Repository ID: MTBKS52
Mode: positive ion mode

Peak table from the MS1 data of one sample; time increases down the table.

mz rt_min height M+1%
112.958 11.09 1.3e1 -
158.007 11.10 1.3e1 -
101.069 11.10 1.1e1 -
100.007 11.11 1.0e1 -
558.168 11.13 3.8e1 -
101.506 11.13 1.1e1 -
154.998 11.14 2.4e1 -
114.971 11.14 1.0e1 -
128.953 11.15 4.3e1 -
112.963 11.15 1.5e1 -
469.233 11.15 2.7e1 -
165.988 11.15 1.6e1 -
300.970 11.15 1.6e1 -
156.970 11.15 1.1e1 -
140.995 11.16 1.6e1 -
125.965 11.17 1.2e1 -
487.238 11.18 5.3e1 -
241.884 11.19 3.7e1 -
291.195 11.19 2.1e1 -
337.277 11.19 2.0e1 -
111.983 11.19 1.9e1 -
100.009 11.19 1.0e1 -
140.955 11.20 1.0e1 -
139.987 11.20 4.8e1 -
110.017 11.21 5.4e1 -
130.969 11.21 3.9e1 -
241.887 11.22 3.3e1 -
163.989 11.22 9.1e0 -
101.007 11.23 9.0e0 -
632.191 11.28 3.8e1 -
143.959 11.28 3.4e1 -
113.014 11.29 2.1e1 -
165.987 11.29 1.4e1 -
138.973 11.29 9.1e0 -
165.981 11.30 1.5e1 -
139.984 11.31 4.8e1 -
287.626 11.31 1.4e1 -
333.245 11.31 8.1e0 -
633.194 11.31 4.4e1 -
157.998 11.31 9.1e0 -
146.981 11.31 8.1e0 -
635.200 11.32 5.0e1 -
147.959 11.33 9.7e0 -
635.209 11.34 4.4e1 -
497.297 11.34 2.3e1 -
112.517 11.34 2.2e1 -
159.969 11.34 1.1e1 -
101.070 11.34 9.1e0 -
498.310 11.34 9.1e0 -
633.203 11.35 4.1e1 -
561.267 11.35 2.3e1 -
354.268 11.35 2.1e1 -
562.289 11.35 1.0e1 -
171.991 11.35 8.0e0 -
139.989 11.36 4.9e1 -
523.288 11.36 3.0e1 -
111.983 11.36 1.9e1 -
102.124 11.36 8.2e0 -
337.267 11.37 1.4e1 -
100.015 11.37 1.1e1 -
101.009 11.37 7.9e0 -
137.985 11.37 8.9e0 -
128.951 11.38 4.3e1 -
130.965 11.38 3.2e1 -
182.978 11.38 3.1e1 -
482.318 11.38 1.4e1 -
154.988 11.39 2.5e1 -
100.959 11.39 1.1e1 -
186.961 11.42 4.6e1 -
241.882 11.42 3.7e1 -
155.000 11.42 2.4e1 -
159.963 11.43 1.3e1 -
110.517 11.44 9.1e0 -
114.968 11.45 1.1e1 -
112.965 11.45 1.0e1 -
471.149 11.45 8.1e0 -
115.964 11.46 3.5e1 -
559.180 11.46 2.8e1 -
505.254 11.46 2.6e1 -
137.962 11.47 1.0e1 -
184.983 11.48 3.5e1 -
561.174 11.48 2.6e1 -
507.258 11.48 1.8e1 -
527.245 11.48 3.2e1 -
558.163 11.49 3.9e1 -
334.240 11.50 2.2e1 -
142.958 11.50 7.2e0 -
470.234 11.51 3.2e1 -
288.629 11.51 2.1e1 -
488.250 11.52 5.5e1 -
143.964 11.52 3.3e1 -
259.204 11.52 2.3e1 -
560.174 11.52 1.7e1 -
130.967 11.53 2.9e1 -
521.948 11.53 9.1e0 -
115.965 11.55 2.4e1 -
110.517 11.55 1.0e1 -
182.981 11.56 3.8e1 -
507.268 11.56 2.8e1 -
287.628 11.56 1.3e1 -
568.218 11.56 1.2e1 -
145.928 11.56 1.1e1 -
112.961 11.57 1.2e1 -
287.116 11.57 7.9e0 -
634.199 11.58 8.3e0 -
579.275 11.59 5.3e1 -
537.297 11.59 3.2e1 -
617.232 11.59 8.1e0 -
334.232 11.59 8.1e0 -
100.011 11.60 2.0e1 -
114.964 11.60 8.1e0 -
114.016 11.60 8.1e0 -
169.976 11.61 1.1e1 -
636.196 11.61 1.0e1 -
186.960 11.62 4.7e1 -
601.256 11.62 9.1e0 -
158.004 11.63 1.2e1 -
137.968 11.63 1.2e1 -
165.984 11.64 1.6e1 -
579.284 11.64 5.5e1 43
184.984 11.64 3.9e1 -
143.961 11.64 3.0e1 -
633.188 11.64 1.7e1 -
109.018 11.66 8.1e0 -
130.966 11.67 2.6e1 -
112.962 11.67 1.4e1 -
102.126 11.67 8.1e0 -
337.271 11.69 4.9e1 -
597.302 11.69 2.5e1 -
223.986 11.69 1.6e1 -
145.959 11.69 1.6e1 -
140.953 11.69 1.5e1 -
155.973 11.69 7.4e0 -
100.007 11.70 1.2e1 -
110.520 11.70 8.1e0 -
110.017 11.71 5.4e1 -
101.068 11.71 1.1e1 -
144.986 11.71 1.0e1 -
112.957 11.72 1.6e1 -
182.977 11.73 3.1e1 -
111.519 11.75 3.9e1 -
159.965 11.75 1.5e1 -
101.072 11.75 1.3e1 -
125.964 11.76 9.0e0 -
159.970 11.77 1.2e1 -
522.273 11.79 5.0e1 -
158.005 11.79 1.1e1 -
143.960 11.80 3.7e1 -
101.007 11.80 8.1e0 -
522.281 11.82 4.2e1 -
100.012 11.82 1.9e1 -
101.507 11.82 1.1e1 -
102.090 11.82 1.1e1 -
114.011 11.82 9.1e0 -
496.338 11.85 3.8e1 -
184.987 11.86 4.0e1 -
112.514 11.86 2.3e1 -
704.524 11.86 1.2e1 -
465.246 11.90 1.1e1 -
128.953 11.91 3.2e1 -
124.956 11.91 9.1e0 -
182.970 11.91 4.5e1 -
489.266 11.92 3.3e1 -
660.478 11.92 1.7e1 -
497.345 11.92 9.1e0 -
143.959 11.93 4.2e1 -
165.986 11.93 2.4e1 -
186.964 11.94 4.4e1 -
616.460 11.94 3.0e1 -
112.958 11.94 1.2e1 -
101.072 11.94 1.0e1 -
126.962 11.94 9.1e0 -
156.999 11.94 8.5e0 -
139.986 11.95 5.5e1 -
144.979 11.95 1.5e1 -
125.968 11.97 1.3e1 -
100.959 11.97 8.7e0 -
572.429 11.97 5.0e1 -
335.255 11.97 3.7e1 -
586.440 11.97 1.4e1 -
101.013 11.97 9.1e0 -
178.989 11.98 1.2e1 -
437.342 11.98 1.1e1 -
511.372 11.99 2.0e1 -
158.002 11.99 9.1e0 -
256.908 12.01 1.5e1 -
241.884 12.02 3.7e1 -
467.351 12.02 3.1e1 -
529.424 12.02 2.3e1 -
140.954 12.02 1.5e1 -
151.090 12.02 9.1e0 -
489.335 12.02 4.8e1 -
498.397 12.02 4.1e1 38
468.377 12.02 4.1e1 -
138.970 12.02 1.7e1 -
411.358 12.03 2.6e1 -
130.966 12.03 2.2e1 -
461.293 12.03 1.0e1 -
113.013 12.04 2.4e1 -
223.981 12.05 1.6e1 -
